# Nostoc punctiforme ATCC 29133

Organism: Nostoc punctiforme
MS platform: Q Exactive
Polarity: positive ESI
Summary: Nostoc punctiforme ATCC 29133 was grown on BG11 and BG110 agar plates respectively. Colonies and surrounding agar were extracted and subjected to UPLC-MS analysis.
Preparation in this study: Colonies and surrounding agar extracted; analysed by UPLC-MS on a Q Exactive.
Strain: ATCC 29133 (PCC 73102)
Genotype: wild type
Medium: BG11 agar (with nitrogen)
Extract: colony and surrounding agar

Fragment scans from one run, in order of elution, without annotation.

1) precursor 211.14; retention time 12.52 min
(70.066,17) (86.097,29) (143.081,26) (150.066,136) (151.069,18) (165.127,35) (168.076,1000) (169.080,82) (170.082,16) (170.096,27)

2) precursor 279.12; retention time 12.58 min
(83.050,78) (107.967,125) (111.080,38) (127.075,66) (147.116,28) (149.023,1000) (150.026,94) (155.069,12) (165.054,12) (167.033,21) (175.111,20) (193.122,47) (211.132,176) (221.116,39) (239.127,177) (279.119,152)

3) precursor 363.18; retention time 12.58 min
(95.086,7) (107.967,168) (157.084,6) (192.944,7) (259.144,7) (279.118,11) (301.101,14) (363.176,1000)

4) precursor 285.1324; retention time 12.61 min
(55.055,26) (57.071,25) (71.050,226) (71.086,25) (81.070,29) (83.050,146) (89.060,27) (95.086,45) (101.060,132) (107.049,1000) (108.053,75) (109.101,26) (119.070,46) (121.065,46) (149.059,33) (159.080,47) (267.122,164) (268.125,29)

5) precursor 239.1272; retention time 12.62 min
(57.071,446) (81.070,207) (83.050,1000) (83.086,206) (89.060,434) (95.086,194) (107.085,217) (109.065,212) (109.102,158) (111.081,488) (127.075,760) (139.075,506) (147.116,306) (157.086,228) (175.112,165) (176.959,187) (199.130,260) (211.132,219)

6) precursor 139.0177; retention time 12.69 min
(56.966,184) (69.071,24) (74.097,33) (81.070,45) (83.050,25) (93.070,37) (95.086,38) (97.065,20) (98.060,17) (98.072,22) (98.984,1000) (100.076,29) (116.965,16) (116.995,46) (121.101,24) (122.071,23) (137.059,17) (137.107,35)

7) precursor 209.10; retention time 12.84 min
(84.960,117) (87.044,51) (102.971,16) (103.021,15) (105.070,21) (117.070,37) (124.086,12) (125.986,31) (143.997,33) (149.071,21) (150.066,199) (159.116,68) (160.122,13) (165.114,19) (166.097,14) (168.076,1000) (169.080,28) (209.099,271)

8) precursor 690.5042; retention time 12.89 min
(55.055,180) (57.071,651) (67.055,450) (69.070,503) (71.086,638) (81.070,736) (83.086,681) (85.102,460) (93.070,178) (95.086,1000) (97.101,402) (109.101,503) (111.117,167) (121.101,325) (123.117,241) (135.117,267) (280.263,180) (549.488,186)

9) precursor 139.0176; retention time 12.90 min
(56.966,155) (69.070,22) (74.097,25) (81.070,42) (83.050,27) (85.040,16) (93.070,34) (95.086,39) (97.065,24) (98.072,28) (98.984,1000) (100.076,32) (116.965,18) (116.995,40) (121.040,15) (121.101,20) (122.071,20) (137.107,31)

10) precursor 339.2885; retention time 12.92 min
(55.055,350) (57.034,294) (57.071,407) (67.055,375) (69.070,1000) (71.086,234) (81.070,583) (83.086,814) (85.102,169) (93.070,219) (95.086,713) (97.101,523) (107.086,227) (107.967,158) (109.101,338) (121.101,289) (135.117,227) (339.287,187)

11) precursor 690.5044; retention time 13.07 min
(55.055,194) (57.071,679) (67.055,442) (69.070,591) (71.086,671) (81.070,805) (83.086,666) (85.102,476) (93.070,169) (95.086,1000) (97.101,474) (109.101,484) (111.117,170) (121.101,327) (123.117,249) (135.117,306) (280.263,163) (549.486,192)

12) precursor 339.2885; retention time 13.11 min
(55.055,346) (57.034,326) (57.071,342) (67.055,370) (69.071,1000) (71.086,248) (81.070,531) (83.086,814) (85.102,165) (93.070,190) (95.086,649) (97.102,526) (107.086,176) (109.101,298) (111.117,154) (121.101,292) (135.117,228) (339.288,160)

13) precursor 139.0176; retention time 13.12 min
(56.966,123) (69.070,20) (74.097,29) (81.070,50) (83.050,26) (93.070,36) (95.086,37) (97.065,22) (98.060,19) (98.072,31) (98.984,1000) (100.076,30) (109.065,16) (116.995,45) (121.101,19) (122.071,21) (137.059,16) (137.107,37)

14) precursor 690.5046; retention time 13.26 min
(55.055,220) (57.071,639) (67.055,464) (69.070,548) (71.086,724) (81.070,889) (83.086,680) (85.102,503) (93.070,179) (95.086,1000) (97.101,496) (109.101,533) (111.117,176) (121.101,374) (123.117,312) (135.117,314) (280.263,186) (549.486,195)

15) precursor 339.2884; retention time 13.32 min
(55.055,345) (57.034,344) (57.071,386) (67.055,360) (69.070,1000) (71.086,255) (81.070,546) (83.086,783) (85.102,171) (93.070,216) (95.086,718) (97.101,523) (101.071,236) (107.086,195) (109.101,356) (121.101,292) (135.117,222) (339.289,160)

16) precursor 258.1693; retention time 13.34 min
(57.071,38) (81.070,13) (83.086,13) (95.086,34) (105.070,13) (109.101,23) (111.081,154) (139.075,1000) (140.078,88) (149.132,20) (151.148,74) (195.138,937) (196.141,146) (199.952,16) (203.106,13) (223.132,64) (241.143,104) (242.146,19)

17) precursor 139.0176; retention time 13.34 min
(56.965,105) (74.097,29) (81.070,42) (83.050,25) (93.070,36) (95.086,43) (97.065,20) (97.076,21) (98.072,31) (98.984,1000) (100.076,29) (111.080,21) (116.995,41) (121.101,21) (122.071,25) (137.061,17) (137.070,18) (137.107,36)

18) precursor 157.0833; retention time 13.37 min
(55.055,11) (59.050,22) (67.055,12) (69.070,22) (81.070,19) (83.086,15) (86.096,13) (95.086,15) (97.065,18) (102.092,19) (109.101,17) (111.081,14) (111.117,11) (128.071,11) (133.974,11) (139.075,14) (155.155,13) (157.083,1000)

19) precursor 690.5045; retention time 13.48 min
(55.055,181) (57.071,741) (67.055,449) (69.070,598) (71.086,676) (81.070,828) (83.086,641) (85.102,456) (93.070,181) (95.086,1000) (97.101,468) (109.101,535) (121.101,373) (123.117,280) (135.117,316) (137.132,159) (280.262,181) (549.485,157)

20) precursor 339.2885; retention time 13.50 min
(55.055,346) (57.034,338) (57.071,401) (67.055,352) (69.070,1000) (71.086,262) (79.055,133) (81.070,534) (83.086,833) (85.102,162) (93.070,205) (95.086,653) (97.101,562) (107.086,213) (109.101,307) (121.101,288) (135.117,204) (339.288,173)

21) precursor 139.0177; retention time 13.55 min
(56.965,91) (69.070,22) (74.097,31) (81.070,44) (83.050,29) (93.070,39) (95.086,40) (97.065,34) (97.076,19) (98.072,38) (98.984,1000) (100.076,28) (116.973,17) (116.995,49) (121.040,20) (121.101,21) (122.071,23) (137.107,42)

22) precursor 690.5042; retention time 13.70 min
(55.055,221) (57.071,707) (67.055,480) (69.070,558) (71.086,686) (81.070,820) (83.086,671) (85.102,456) (93.070,192) (95.086,1000) (97.101,490) (109.101,527) (111.117,188) (121.101,419) (123.117,308) (135.117,313) (280.262,183) (549.486,170)

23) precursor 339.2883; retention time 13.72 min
(55.055,345) (57.034,334) (57.071,377) (67.055,377) (69.070,1000) (71.086,240) (81.070,587) (83.086,836) (85.102,333) (89.060,357) (93.070,210) (95.086,707) (97.101,559) (109.101,347) (120.081,520) (121.101,295) (135.117,227) (146.059,193)

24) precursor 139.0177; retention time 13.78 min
(56.966,82) (69.070,20) (74.097,29) (81.070,49) (83.050,25) (93.070,33) (95.086,33) (97.065,25) (97.076,21) (98.061,20) (98.072,43) (98.984,1000) (100.076,34) (116.973,22) (116.995,45) (121.101,21) (122.071,28) (137.107,47)

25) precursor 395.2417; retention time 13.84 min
(57.071,45) (71.086,15) (81.070,14) (95.086,20) (98.984,12) (107.967,13) (109.102,13) (149.023,19) (150.026,16) (151.028,11) (155.010,16) (161.132,11) (188.083,13) (203.106,182) (204.109,25) (242.954,25) (259.168,1000) (260.172,200)

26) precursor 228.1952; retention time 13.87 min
(55.055,132) (57.071,153) (67.055,275) (69.070,244) (81.070,412) (83.086,453) (93.070,128) (95.086,1000) (97.102,246) (109.101,597) (119.086,120) (123.117,115) (133.101,178) (148.087,113) (164.930,361) (175.148,299) (181.950,109) (208.189,117)

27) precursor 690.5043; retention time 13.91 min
(55.055,206) (57.071,752) (67.055,495) (69.071,592) (71.086,726) (81.070,800) (83.086,748) (85.102,485) (93.070,174) (95.086,1000) (97.101,484) (109.101,579) (111.117,155) (121.101,394) (123.117,292) (135.117,332) (280.263,167) (549.487,183)

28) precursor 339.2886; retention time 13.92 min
(55.055,370) (57.034,346) (57.071,354) (67.055,354) (69.070,1000) (71.086,230) (81.070,518) (83.086,856) (85.102,151) (93.070,187) (95.086,705) (97.101,595) (107.086,210) (109.101,363) (111.117,132) (121.101,269) (135.117,229) (339.289,142)

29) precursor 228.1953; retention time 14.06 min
(55.055,142) (67.055,274) (69.070,260) (81.070,445) (83.086,436) (85.065,98) (93.070,131) (95.086,1000) (96.089,88) (97.065,106) (97.101,282) (109.101,632) (119.085,134) (123.117,89) (133.101,173) (151.148,90) (164.930,152) (175.148,350)

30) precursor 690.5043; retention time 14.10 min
(55.055,193) (57.071,647) (67.055,470) (69.070,620) (71.086,678) (81.070,783) (83.086,667) (85.102,481) (93.070,169) (95.086,1000) (97.101,485) (109.101,549) (121.101,410) (123.117,303) (135.117,323) (137.132,154) (280.262,163) (549.485,156)

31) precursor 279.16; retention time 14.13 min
(107.967,108) (149.023,1000) (150.026,94) (167.034,17) (219.056,33)

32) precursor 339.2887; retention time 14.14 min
(55.055,357) (57.034,340) (57.071,384) (67.055,368) (69.070,1000) (71.086,256) (81.070,533) (83.086,813) (85.102,140) (93.070,203) (95.086,715) (97.101,577) (107.086,191) (109.101,379) (121.101,316) (135.117,242) (219.101,379) (339.289,169)

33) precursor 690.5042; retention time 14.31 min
(55.055,200) (57.071,726) (67.055,475) (69.070,632) (71.086,752) (81.070,866) (83.086,696) (85.102,509) (93.070,205) (95.086,1000) (97.101,491) (109.101,506) (111.117,209) (121.101,462) (123.117,319) (135.117,345) (137.132,172) (549.486,206)

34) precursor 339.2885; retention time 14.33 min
(55.055,350) (57.034,352) (57.071,379) (67.055,324) (69.070,1000) (71.086,260) (81.070,536) (83.086,809) (85.102,120) (93.070,197) (95.086,704) (97.101,582) (107.086,195) (109.101,349) (111.117,159) (121.101,315) (135.117,217) (339.289,140)

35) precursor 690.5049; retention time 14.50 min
(55.055,193) (57.071,676) (67.055,432) (69.070,550) (71.086,676) (81.070,752) (83.086,632) (85.102,433) (93.070,156) (95.086,1000) (97.101,452) (109.101,484) (111.117,166) (121.101,341) (123.117,291) (135.117,321) (280.262,165) (549.486,157)

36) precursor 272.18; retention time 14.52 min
(57.070,22) (109.101,26) (124.087,20) (137.096,19) (139.075,17) (149.132,15) (151.148,20) (191.143,18) (193.158,29) (195.137,1000) (196.141,141) (230.139,16) (231.122,19) (232.068,79) (237.148,21) (255.158,354) (256.162,66) (270.314,354)

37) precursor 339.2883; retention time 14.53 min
(55.055,363) (57.034,356) (57.071,424) (67.055,398) (69.070,1000) (71.086,264) (81.070,577) (83.086,819) (85.102,171) (93.070,210) (95.086,729) (97.101,557) (107.086,220) (109.101,327) (111.117,160) (121.101,307) (135.117,209) (339.290,147)

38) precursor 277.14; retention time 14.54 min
(81.070,11) (95.086,11) (99.081,12) (107.967,461) (120.081,26) (143.070,30) (149.023,1000) (159.080,110) (160.084,28) (167.034,20) (201.091,69) (202.094,16) (213.941,13) (235.169,54) (236.171,11) (237.146,12) (277.141,306)

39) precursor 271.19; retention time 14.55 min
(57.070,19) (109.101,24) (124.087,15) (137.096,16) (139.075,16) (149.132,17) (151.148,12) (191.142,14) (193.159,28) (195.138,1000) (196.141,53) (199.096,14) (230.139,14) (232.069,47) (237.148,20) (255.158,359) (256.162,19) (271.187,348)

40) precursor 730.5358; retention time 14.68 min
(55.055,221) (57.071,212) (67.055,447) (69.070,697) (71.086,185) (81.070,706) (83.086,602) (93.070,216) (95.086,1000) (97.101,469) (107.086,192) (109.101,438) (111.117,152) (121.101,432) (123.117,172) (135.117,344) (149.132,148) (184.073,828)

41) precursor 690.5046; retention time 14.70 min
(55.055,186) (57.071,700) (67.055,503) (69.070,572) (71.086,680) (81.070,820) (83.086,676) (85.102,497) (93.070,189) (95.086,1000) (97.101,470) (109.101,499) (111.117,182) (121.101,364) (123.117,276) (135.117,343) (280.262,159) (549.486,172)

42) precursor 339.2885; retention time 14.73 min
(55.055,351) (57.034,354) (57.071,397) (67.055,356) (69.070,1000) (71.086,269) (81.070,553) (83.086,831) (85.065,219) (93.070,196) (95.086,699) (97.101,583) (107.086,188) (109.101,313) (121.101,314) (135.117,206) (155.143,185) (163.111,212)

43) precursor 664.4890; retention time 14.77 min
(57.071,886) (67.055,330) (69.070,343) (71.086,944) (73.029,169) (81.070,625) (83.086,370) (85.102,630) (95.086,1000) (97.102,304) (109.101,530) (111.117,142) (123.117,260) (137.132,112) (211.205,88) (254.247,144) (339.287,101) (523.474,128)

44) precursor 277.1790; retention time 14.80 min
(57.071,87) (107.967,18) (149.023,78) (177.127,15) (179.106,78) (219.137,16) (235.169,1000) (236.172,177) (277.179,354)

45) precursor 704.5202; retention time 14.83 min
(55.055,212) (57.071,592) (67.055,460) (69.070,595) (71.086,639) (81.070,762) (83.086,636) (85.102,457) (93.070,167) (95.086,1000) (97.101,403) (107.086,167) (109.101,508) (121.101,284) (123.117,204) (135.117,294) (184.073,291) (563.501,177)

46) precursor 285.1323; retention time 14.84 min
(55.055,15) (71.050,177) (83.050,148) (89.060,11) (101.060,128) (107.049,1000) (108.053,81) (119.070,49) (121.065,40) (137.081,13) (149.060,27) (159.080,41) (161.080,29) (267.122,162) (268.125,28)

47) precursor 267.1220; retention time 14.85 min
(55.055,19) (57.071,14) (71.050,131) (83.050,171) (101.060,61) (107.049,1000) (108.053,86) (121.065,37) (149.059,23) (159.080,59) (161.081,37) (265.179,78) (267.122,99)

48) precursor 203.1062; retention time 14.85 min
(69.045,15) (102.092,24) (105.070,25) (121.065,25) (133.101,49) (145.064,25) (146.072,29) (147.080,16) (149.023,60) (159.080,15) (160.088,21) (161.096,1000) (162.099,130) (175.075,27) (175.111,71) (185.096,111) (186.099,21) (203.106,467)

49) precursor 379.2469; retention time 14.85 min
(57.071,35) (62.982,22) (71.050,36) (83.050,58) (101.060,40) (107.049,27) (149.059,53) (159.080,12) (161.080,88) (163.111,283) (164.115,34) (203.143,14) (219.174,1000) (220.177,173) (267.122,52) (323.184,172) (324.188,37) (379.247,22)

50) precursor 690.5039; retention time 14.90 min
(55.055,222) (57.071,774) (67.055,524) (69.070,635) (71.086,770) (81.070,934) (83.086,762) (85.102,545) (93.070,201) (95.086,1000) (97.101,490) (109.101,543) (111.117,214) (121.101,434) (123.117,315) (135.117,381) (280.262,190) (549.486,190)

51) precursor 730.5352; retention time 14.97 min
(55.055,258) (57.071,244) (67.055,480) (69.070,725) (71.086,184) (81.070,809) (83.086,669) (93.070,227) (95.086,1000) (97.101,479) (107.086,197) (109.101,492) (121.101,396) (135.117,386) (184.073,911) (333.166,977) (334.170,205) (419.240,447)

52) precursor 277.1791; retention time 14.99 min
(57.034,15) (57.071,143) (87.044,14) (107.967,115) (149.023,666) (161.095,26) (165.054,16) (171.137,43) (177.127,13) (179.106,70) (219.138,19) (235.169,1000) (236.172,170) (277.179,365)

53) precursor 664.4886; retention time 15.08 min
(55.055,91) (57.071,825) (67.055,290) (69.070,381) (71.086,891) (73.029,115) (81.070,652) (83.086,394) (85.102,607) (95.086,1000) (97.101,254) (109.101,474) (111.117,111) (123.117,229) (137.132,89) (211.205,117) (254.247,134) (523.471,132)

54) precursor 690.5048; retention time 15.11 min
(55.055,187) (57.071,667) (67.055,437) (69.070,559) (71.086,705) (81.070,794) (83.086,665) (85.102,448) (95.086,1000) (97.101,418) (109.101,477) (111.117,173) (121.101,343) (123.117,286) (135.117,309) (137.132,149) (280.262,171) (549.486,167)

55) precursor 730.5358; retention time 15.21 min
(55.055,211) (57.071,229) (67.055,465) (69.070,689) (71.086,183) (81.070,767) (83.086,626) (93.070,226) (95.086,1000) (97.101,483) (107.086,217) (109.101,473) (111.117,150) (121.101,358) (123.117,156) (135.117,341) (149.132,169) (184.073,784)

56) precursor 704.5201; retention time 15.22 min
(55.055,147) (57.071,643) (67.055,415) (69.070,540) (71.086,597) (81.070,759) (83.086,611) (85.102,444) (93.070,184) (95.086,1000) (97.101,376) (109.101,481) (121.101,295) (123.117,180) (135.117,250) (184.073,278) (294.278,152) (563.503,160)

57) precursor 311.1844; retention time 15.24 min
(57.071,89) (101.071,18) (111.044,25) (113.060,20) (153.054,65) (164.930,15) (181.049,46) (181.122,11) (191.106,33) (209.117,1000) (210.120,147) (237.111,364) (238.115,58) (255.122,19)

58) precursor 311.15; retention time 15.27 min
(111.044,12) (153.054,30) (181.049,52) (191.106,18) (209.117,1000) (210.120,138) (237.111,937) (238.115,155) (255.122,87) (256.125,17) (293.174,18) (311.145,21)

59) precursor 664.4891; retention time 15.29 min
(55.055,101) (57.071,882) (67.055,325) (69.070,389) (71.086,946) (73.029,112) (81.070,691) (83.086,431) (85.102,659) (95.086,1000) (97.101,284) (109.101,515) (111.117,130) (123.117,258) (137.132,109) (211.205,113) (254.248,152) (523.471,152)

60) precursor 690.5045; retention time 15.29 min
(55.055,189) (57.071,665) (67.055,430) (69.070,552) (71.086,736) (81.070,844) (83.086,646) (85.102,479) (93.070,161) (95.086,1000) (97.101,481) (109.101,495) (111.117,175) (121.101,357) (123.117,279) (135.117,296) (280.263,192) (549.484,159)

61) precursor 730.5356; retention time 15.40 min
(55.055,234) (57.071,230) (67.055,487) (69.070,715) (71.086,173) (81.070,725) (83.086,658) (93.070,243) (95.086,1000) (97.101,483) (107.086,188) (109.101,474) (111.117,149) (121.101,386) (123.117,168) (135.117,347) (149.132,180) (184.073,838)

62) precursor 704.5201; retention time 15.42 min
(55.055,163) (57.071,633) (67.055,434) (69.070,545) (71.086,577) (81.070,717) (83.086,610) (85.102,429) (93.070,177) (95.086,1000) (97.101,357) (107.086,151) (109.101,475) (121.101,284) (123.117,184) (135.117,241) (184.073,293) (294.278,161)

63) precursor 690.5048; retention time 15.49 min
(55.055,191) (57.071,675) (67.055,409) (69.070,559) (71.086,679) (81.070,779) (83.086,698) (85.102,433) (93.070,194) (95.086,1000) (97.101,442) (109.101,479) (111.117,189) (121.101,359) (123.117,287) (135.117,323) (137.132,152) (280.263,150)

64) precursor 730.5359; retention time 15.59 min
(55.055,223) (57.071,251) (67.055,480) (69.070,703) (71.086,197) (81.070,794) (83.086,683) (93.070,241) (95.086,1000) (97.101,503) (107.086,211) (109.101,542) (111.117,163) (121.101,427) (123.117,173) (135.117,370) (149.132,179) (184.073,871)

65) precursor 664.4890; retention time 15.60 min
(57.071,791) (67.055,320) (69.070,355) (71.086,868) (81.070,620) (83.086,375) (85.102,577) (95.086,1000) (97.101,292) (109.101,507) (111.117,139) (123.117,280) (137.132,108) (211.205,110) (254.247,143) (439.201,115) (495.263,106) (523.469,135)

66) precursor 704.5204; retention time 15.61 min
(55.055,174) (57.071,609) (67.055,370) (69.070,525) (71.086,583) (81.070,673) (83.086,588) (85.102,386) (93.070,151) (95.086,1000) (97.101,366) (107.086,158) (109.101,470) (121.101,285) (123.117,169) (135.117,281) (184.073,296) (563.502,149)

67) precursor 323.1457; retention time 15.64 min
(54.017,6) (55.045,7) (95.086,9) (113.059,13) (123.125,8) (193.083,8) (201.226,9) (251.125,360) (252.128,54) (323.145,1000)

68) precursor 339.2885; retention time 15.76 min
(55.055,329) (57.034,387) (57.071,418) (67.055,371) (69.070,1000) (71.086,289) (81.070,581) (83.086,862) (93.070,231) (95.086,828) (97.101,633) (107.086,179) (109.101,344) (111.117,177) (121.101,303) (135.117,244) (140.107,284) (155.143,400)

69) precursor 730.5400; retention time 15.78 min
(151.148,46) (163.148,52) (165.164,25) (177.163,23) (184.073,545) (191.179,21) (233.225,52) (247.241,60) (251.236,38) (265.252,161) (266.255,22) (294.278,89) (308.294,57) (325.272,62) (339.289,67) (589.518,1000) (590.521,470) (591.532,311)

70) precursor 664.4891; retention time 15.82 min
(57.071,795) (67.055,289) (69.071,339) (71.086,827) (73.029,110) (81.070,626) (83.086,344) (85.102,575) (95.086,1000) (97.101,299) (109.101,472) (111.117,143) (123.117,227) (137.132,110) (254.247,132) (439.202,137) (495.265,129) (523.471,136)

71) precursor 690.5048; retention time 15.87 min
(55.055,183) (57.071,722) (67.055,489) (69.070,611) (71.086,673) (81.070,842) (83.086,696) (85.102,489) (93.070,189) (95.086,1000) (97.101,480) (109.101,501) (121.101,369) (123.117,251) (135.117,291) (137.132,151) (280.262,168) (549.486,167)

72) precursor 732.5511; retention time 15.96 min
(55.055,178) (57.071,337) (67.055,332) (69.070,437) (71.086,308) (81.070,571) (83.086,495) (85.102,220) (86.097,138) (93.070,130) (95.086,710) (97.101,414) (109.101,371) (111.117,122) (121.101,216) (123.117,136) (135.117,191) (184.073,1000)

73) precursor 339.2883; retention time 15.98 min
(55.055,340) (57.034,315) (57.071,357) (67.055,343) (69.070,1000) (71.086,251) (81.070,570) (83.086,764) (85.102,166) (93.070,234) (95.086,728) (97.101,526) (107.086,175) (109.101,336) (111.117,143) (121.101,256) (135.117,197) (155.143,356)

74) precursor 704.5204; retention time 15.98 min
(55.055,174) (57.071,598) (67.055,420) (69.070,566) (71.086,645) (81.070,736) (83.086,625) (85.102,382) (93.070,174) (95.086,1000) (97.101,372) (107.086,144) (109.101,479) (121.101,259) (123.117,168) (135.117,262) (184.073,286) (294.278,140)
